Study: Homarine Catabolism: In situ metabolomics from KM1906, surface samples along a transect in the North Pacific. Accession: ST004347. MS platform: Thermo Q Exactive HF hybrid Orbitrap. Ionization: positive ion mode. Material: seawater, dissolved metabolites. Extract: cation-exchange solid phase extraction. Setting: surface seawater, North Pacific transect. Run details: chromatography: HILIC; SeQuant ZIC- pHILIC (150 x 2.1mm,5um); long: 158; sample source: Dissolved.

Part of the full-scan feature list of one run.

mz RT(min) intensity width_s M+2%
143.118 2.14 4.8e4 8 -
240.181 2.14 4.6e4 8 -
183.113 2.14 3.6e4 16 -
274.212 2.14 3.2e4 6 -
72.045 2.14 2.5e4 9 -
237.986 2.14 2.2e4 5 -
219.048 2.14 1.8e4 19 -
136.100 2.16 6.2e4 8 -
134.060 2.16 5.7e4 6 -
236.038 2.16 4.3e4 5 -
157.170 2.16 1.9e4 18 -
127.112 2.16 1.8e4 6 -
267.960 2.17 6.2e4 5 -
211.076 2.17 4.0e4 5 -
184.097 2.17 2.6e4 8 -
157.097 2.17 2.0e4 13 -
206.045 2.19 6.3e4 6 -
269.958 2.19 5.8e4 5 -
182.154 2.19 3.6e4 6 -
140.071 2.19 2.8e4 8 -
234.170 2.19 2.2e4 8 -
106.066 2.19 2.1e4 21 -
243.207 2.19 2.0e4 11 -
316.164 2.21 2.8e4 19 -
262.144 2.21 2.8e4 40 -
188.128 2.22 7.3e4 11 -
230.970 2.22 5.5e4 7 -
248.071 2.22 5.2e4 5 -
273.102 2.22 3.6e4 7 -
271.996 2.22 3.5e4 4 -
133.076 2.22 3.3e4 5 -
463.229 2.22 3.0e4 5 -
347.180 2.22 2.6e4 13 -
170.060 2.24 7.2e4 6 -
195.113 2.24 5.6e4 9 -
139.087 2.24 5.1e4 13 -
211.108 2.24 5.0e4 8 -
182.118 2.24 4.7e4 22 -
177.066 2.24 4.2e4 9 -
276.066 2.24 4.0e4 5 -
167.082 2.24 3.7e4 10 -
221.071 2.24 3.7e4 24 -
169.097 2.24 3.7e4 12 -
192.102 2.24 3.4e4 5 -
195.088 2.24 3.3e4 55 -
191.045 2.24 3.1e4 5 -
185.071 2.24 2.8e4 9 -
421.093 2.25 7.4e4 4 -
230.248 2.25 7.2e4 15 -
217.061 2.25 6.7e4 4 -
169.086 2.25 6.7e4 4 -
172.097 2.25 6.5e4 13 -
142.086 2.25 6.5e4 7 -
122.060 2.25 6.5e4 9 -
346.175 2.25 6.5e4 9 -
264.066 2.25 6.5e4 18 -
215.081 2.25 6.4e4 4 -
191.084 2.25 6.1e4 7 -
150.085 2.25 6.0e4 6 -
256.166 2.25 6.0e4 5 -
130.065 2.25 6.0e4 5 -
128.050 2.25 6.0e4 5 -
224.082 2.25 5.7e4 8 -
137.071 2.25 5.7e4 7 -
204.123 2.25 5.7e4 3 -
170.154 2.25 5.4e4 4 -
232.154 2.25 5.3e4 4 -
255.076 2.25 5.2e4 7 -
210.112 2.25 5.1e4 7 -
254.045 2.25 4.9e4 7 -
169.076 2.25 4.8e4 5 -
240.077 2.25 4.8e4 6 -
178.086 2.25 4.8e4 9 -
249.066 2.25 4.8e4 5 -
93.041 2.25 4.8e4 129 -
127.087 2.25 4.6e4 7 -
123.055 2.25 4.6e4 17 -
193.134 2.25 4.6e4 7 -
230.045 2.25 4.6e4 7 -
213.123 2.25 4.5e4 5 -
212.128 2.25 4.3e4 6 -
229.118 2.25 4.0e4 7 -
225.135 2.25 3.9e4 5 -
187.087 2.25 3.7e4 6 -
83.050 2.25 3.6e4 11 -
316.285 2.25 3.5e4 7 -
209.129 2.25 3.4e4 14 -
137.096 2.25 3.2e4 10 -
203.045 2.25 3.1e4 12 -
181.097 2.25 3.1e4 16 -
141.102 2.25 2.9e4 15 -
149.071 2.25 2.7e4 7 -
185.128 2.25 2.7e4 15 -
159.113 2.25 2.6e4 8 -
155.082 2.25 2.5e4 9 -
382.130 2.25 2.4e4 7 -
105.070 2.25 2.3e4 15 -
315.301 2.27 7.4e4 9 -
280.175 2.27 7.0e4 5 -
154.086 2.27 6.0e4 7 -
178.050 2.27 5.4e4 4 -
166.050 2.27 4.9e4 15 -
222.112 2.27 4.2e4 10 -
240.066 2.27 4.0e4 17 -
125.082 2.27 3.7e4 10 -
315.158 2.27 3.6e4 7 -
136.039 2.27 3.2e4 25 -
138.085 2.27 2.9e4 8 -
120.081 2.27 2.4e4 9 -
165.139 2.27 2.3e4 18 -
160.097 2.27 2.0e4 9 -
228.123 2.28 2.6e4 7 -
286.117 2.30 6.8e4 55 -
173.129 2.30 4.8e4 8 -
193.095 2.30 3.3e4 18 -
126.066 2.30 2.4e4 49 -
184.108 2.30 2.0e4 14 -
162.985 2.30 1.7e4 5 -
147.080 2.31 2.4e4 58 -
105.034 2.31 1.7e4 7 -
139.018 2.33 4.6e4 22 -
329.280 2.33 4.4e4 26 -
157.097 2.33 2.6e4 37 -
234.918 2.33 2.0e4 31 -
84.057 2.33 1.8e4 7 -
99.092 2.34 5.4e4 52 -
173.955 2.34 1.9e4 7 -
235.081 2.36 3.3e4 68 -
218.936 2.36 2.7e4 38 -
184.038 2.36 2.4e4 26 -
360.181 2.36 2.1e4 46 -
148.035 2.38 2.1e4 24 -
104.107 2.39 1.9e4 25 -
313.177 2.41 2.9e4 31 -
128.071 2.41 2.9e4 45 -
339.088 2.41 2.7e4 30 -
193.102 2.41 2.6e4 23 -
338.056 2.41 2.0e4 10 -
356.881 2.41 1.9e4 24 -
134.097 2.41 1.8e4 12 -
227.201 2.41 1.7e4 6 -
123.081 2.41 1.5e4 14 -
416.374 2.41 1.4e4 10 -
97.992 2.42 2.6e4 21 -
170.071 2.44 7.2e4 34 -
360.248 2.44 5.6e4 28 -
288.113 2.44 2.4e4 48 -
148.039 2.44 1.9e4 16 -
230.065 2.44 1.8e4 6 -
240.918 2.44 1.7e4 12 -
60.058 2.45 2.0e4 28 -
100.040 2.45 1.8e4 19 -
445.165 2.47 1.6e4 8 -
192.096 2.48 6.1e4 29 -
315.191 2.48 6.0e4 34 -
278.903 2.48 4.2e4 29 -
105.045 2.48 3.8e4 58 -
158.081 2.48 3.2e4 24 -
84.045 2.48 2.3e4 32 -
209.013 2.48 2.1e4 16 -
227.329 2.48 2.1e4 11 -
147.984 2.48 1.9e4 18 -
126.128 2.48 1.6e4 11 -
355.934 2.50 6.7e4 18 -
198.113 2.50 1.9e4 21 -
312.229 2.50 1.6e4 6 -
149.014 2.51 4.7e4 20 -
174.066 2.51 4.3e4 40 -
235.913 2.51 3.5e4 9 -
358.235 2.51 2.6e4 52 -
71.050 2.51 2.0e4 21 -
167.082 2.51 1.7e4 7 -
196.170 2.51 1.5e4 6 -
163.039 2.53 5.4e4 17 -
135.055 2.53 3.5e4 21 -
151.012 2.53 2.9e4 18 -
103.956 2.53 2.7e4 19 -
184.061 2.53 2.3e4 24 -
153.127 2.53 1.7e4 12 -
233.915 2.55 4.7e4 7 -
398.994 2.55 3.0e4 10 -
111.117 2.55 1.5e4 8 -
72.045 2.56 2.5e4 19 -
273.254 2.56 2.1e4 16 -
123.055 2.58 6.6e4 25 -
79.022 2.58 1.5e4 12 -
340.348 2.58 1.5e4 19 -
162.033 2.59 3.7e4 15 -
124.097 2.61 2.9e4 17 -
71.069 2.61 1.9e4 37 -
284.295 2.61 1.7e4 21 -
227.326 2.64 2.1e4 20 -
238.061 2.64 1.5e4 7 -
197.129 2.65 1.7e4 24 -
99.100 2.65 1.6e4 7 -
170.154 2.67 1.6e4 6 -
185.154 2.67 1.5e4 17 -
198.066 2.68 5.4e4 57 -
190.061 2.68 3.3e4 48 -
105.034 2.68 1.9e4 40 -
366.373 2.68 1.5e4 8 -
213.094 2.68 1.5e4 5 -
399.891 2.70 2.1e4 30 -
192.138 2.70 1.7e4 10 -
120.081 2.72 2.7e4 19 -
168.946 2.72 2.1e4 8 -
108.045 2.72 1.6e4 5 -
84.056 2.73 6.8e4 19 -
107.061 2.73 5.3e4 12 -
110.072 2.73 3.5e4 19 -
70.041 2.73 2.8e4 14 -
97.051 2.73 2.8e4 13 -
121.040 2.73 2.7e4 12 -
106.066 2.73 2.5e4 11 -
159.022 2.73 2.4e4 12 -
150.128 2.73 2.4e4 32 -
105.070 2.73 2.1e4 46 -
709.516 2.73 2.1e4 81 -
218.211 2.73 1.9e4 13 -
115.050 2.73 1.6e4 6 -
148.039 2.73 1.5e4 6 -
75.094 2.75 2.4e4 34 -
134.097 2.75 2.3e4 21 -
137.071 2.75 1.9e4 13 -
73.040 2.75 1.8e4 19 -
262.144 2.76 1.5e4 13 -
157.170 2.78 3.3e4 51 -
84.081 2.78 2.5e4 58 -
191.053 2.78 2.5e4 51 -
125.082 2.78 2.2e4 48 -
126.128 2.78 2.2e4 30 -
124.112 2.78 1.8e4 48 -
165.139 2.78 1.8e4 14 -
121.101 2.78 1.7e4 11 -
71.050 2.79 2.3e4 7 -
233.186 2.81 2.3e4 22 -
243.207 2.81 2.2e4 134 -
302.305 2.81 2.0e4 19 -
181.014 2.81 1.9e4 64 -
425.267 2.81 1.8e4 35 -
173.128 2.81 1.6e4 6 -
117.103 2.82 2.5e4 120 -
183.169 2.82 2.1e4 52 -
160.133 2.82 1.6e4 19 -
234.134 2.82 1.6e4 25 -
340.348 2.82 1.5e4 7 -
155.045 2.84 7.1e4 20 -
200.128 2.84 1.8e4 7 -
416.373 2.84 1.5e4 16 -
227.212 2.84 1.4e4 20 -
115.087 2.85 1.8e4 6 -
169.086 2.85 1.6e4 11 -
160.023 2.85 1.6e4 12 -
194.997 2.85 1.5e4 33 -
155.081 2.85 1.5e4 13 -
121.059 2.87 2.4e4 44 -
141.983 2.87 2.2e4 67 -
185.117 2.87 1.8e4 19 -
142.004 2.87 1.7e4 19 -
140.082 2.89 2.3e4 56 -
259.169 2.89 1.5e4 12 -
382.130 2.90 1.8e4 35 -
208.155 2.92 1.9e4 8 -
143.107 2.92 1.8e4 46 -
137.035 2.93 3.9e4 19 -
250.051 2.93 3.2e4 69 -
202.144 2.93 2.0e4 47 -
182.118 2.93 1.9e4 17 -
401.887 2.93 1.9e4 88 -
305.107 2.93 1.9e4 11 -
521.359 2.93 1.8e4 35 -
205.061 2.93 1.8e4 22 -
150.091 2.93 1.8e4 34 -
349.004 2.93 1.6e4 7 -
469.938 2.93 1.6e4 25 -
275.277 2.93 1.5e4 10 -
156.991 2.95 2.4e4 117 -
153.057 2.95 2.2e4 16 -
322.910 2.95 2.2e4 60 -
306.181 2.95 1.7e4 6 -
482.406 2.95 1.7e4 10 -
140.011 2.95 1.6e4 14 -
191.013 2.96 1.8e4 6 -
111.081 2.96 1.7e4 20 -
318.028 2.98 3.3e4 47 -
147.076 2.98 2.2e4 19 -
137.107 2.98 1.9e4 75 -
438.379 2.98 1.8e4 73 -
95.019 2.98 1.6e4 34 -
169.097 2.98 1.6e4 6 -
239.128 2.99 2.0e4 168 -
71.050 2.99 1.7e4 20 -
160.023 2.99 1.6e4 4 -
101.116 2.99 1.5e4 8 -
381.384 3.01 1.8e4 13 -
251.223 3.01 1.6e4 18 -
261.121 3.02 5.7e4 39 -
179.064 3.02 2.6e4 38 -
160.133 3.02 1.7e4 6 -
268.154 3.02 1.5e4 9 -
184.133 3.02 1.5e4 14 -
164.034 3.04 4.9e4 60 -
193.095 3.04 2.6e4 26 -
552.871 3.04 2.3e4 62 -
113.060 3.04 2.1e4 44 -
227.322 3.04 1.9e4 14 -
176.071 3.04 1.6e4 15 -
164.107 3.04 1.5e4 15 -
148.097 3.06 2.6e4 22 -
68.050 3.06 2.5e4 74 -
75.094 3.06 2.1e4 146 -
289.248 3.06 1.9e4 50 -
437.346 3.06 1.7e4 21 -
278.211 3.07 1.6e4 28 -
170.154 3.07 1.6e4 67 -
172.039 3.07 1.5e4 20 -
217.061 3.09 2.9e4 58 -
316.188 3.09 1.8e4 10 -
141.066 3.09 1.6e4 8 -
185.154 3.09 1.5e4 23 -
343.154 3.10 1.8e4 26 -
273.253 3.10 1.7e4 40 -
169.097 3.12 1.5e4 10 -
101.079 3.12 1.5e4 7 -
208.191 3.12 1.5e4 15 -
156.044 3.13 3.2e4 25 -
218.211 3.13 2.1e4 39 -
123.081 3.13 1.5e4 11 -
162.055 3.15 7.3e4 24 -
171.055 3.15 2.6e4 17 -
340.348 3.15 2.3e4 44 -
493.327 3.15 2.0e4 71 -
117.066 3.15 1.8e4 22 -
168.123 3.15 1.8e4 15 -
131.163 3.15 1.8e4 20 -
238.061 3.15 1.6e4 17 -
86.084 3.15 1.5e4 7 -
72.045 3.19 1.6e4 13 -
153.077 3.19 1.6e4 32 -
200.968 3.19 1.5e4 8 -
117.139 3.19 1.4e4 5 -
264.160 3.21 1.8e4 64 -
168.946 3.21 1.4e4 14 -
382.877 3.23 1.9e4 18 -
284.295 3.23 1.8e4 18 -
141.066 3.23 1.7e4 21 -
219.047 3.24 2.6e4 132 -
227.201 3.24 2.3e4 43 -
246.243 3.24 1.9e4 35 -
113.060 3.24 1.7e4 22 -
65.027 3.26 1.8e4 12 -
100.040 3.27 2.0e4 23 -
122.060 3.29 4.8e4 30 -
158.081 3.29 1.8e4 39 -
153.066 3.32 2.1e4 29 -
184.038 3.32 2.1e4 26 -
432.238 3.32 1.7e4 39 -
60.058 3.33 1.9e4 92 -
165.139 3.33 1.6e4 25 -
225.135 3.35 2.2e4 76 -
262.144 3.35 2.1e4 46 -
173.129 3.35 1.6e4 24 -
334.311 3.35 1.5e4 9 -
104.107 3.37 1.7e4 26 -
240.077 3.37 1.5e4 23 -
88.022 3.37 1.5e4 18 -
228.123 3.37 1.5e4 25 -
186.066 3.38 6.5e4 43 -
175.050 3.38 4.3e4 58 -
152.034 3.38 2.9e4 29 -
148.051 3.38 2.4e4 22 -
150.091 3.38 1.6e4 21 -
153.127 3.38 1.6e4 32 -
437.346 3.38 1.6e4 9 -
128.082 3.40 2.0e4 28 -
123.027 3.41 2.1e4 19 -
253.061 3.41 1.7e4 34 -
113.071 3.43 3.3e4 25 -
130.006 3.43 3.0e4 24 -
154.050 3.43 1.7e4 6 -
192.123 3.45 1.7e4 5 -
71.050 3.46 2.0e4 23 -
185.092 3.48 2.0e4 19 -
173.955 3.48 1.9e4 11 -
164.971 3.48 1.7e4 6 -
208.170 3.49 2.2e4 63 -
356.279 3.49 1.8e4 39 -
191.045 3.49 1.8e4 11 -
111.081 3.51 1.7e4 78 -
174.033 3.51 1.7e4 15 -
127.112 3.51 1.6e4 7 -
234.134 3.51 1.5e4 10 -
88.096 3.53 1.8e4 31 -
209.013 3.54 2.7e4 49 -
175.953 3.54 2.2e4 16 -
183.169 3.54 1.8e4 20 -
160.023 3.54 1.8e4 28 -
302.306 3.54 1.6e4 22 -
236.952 3.54 1.6e4 12 -
105.070 3.54 1.6e4 11 -
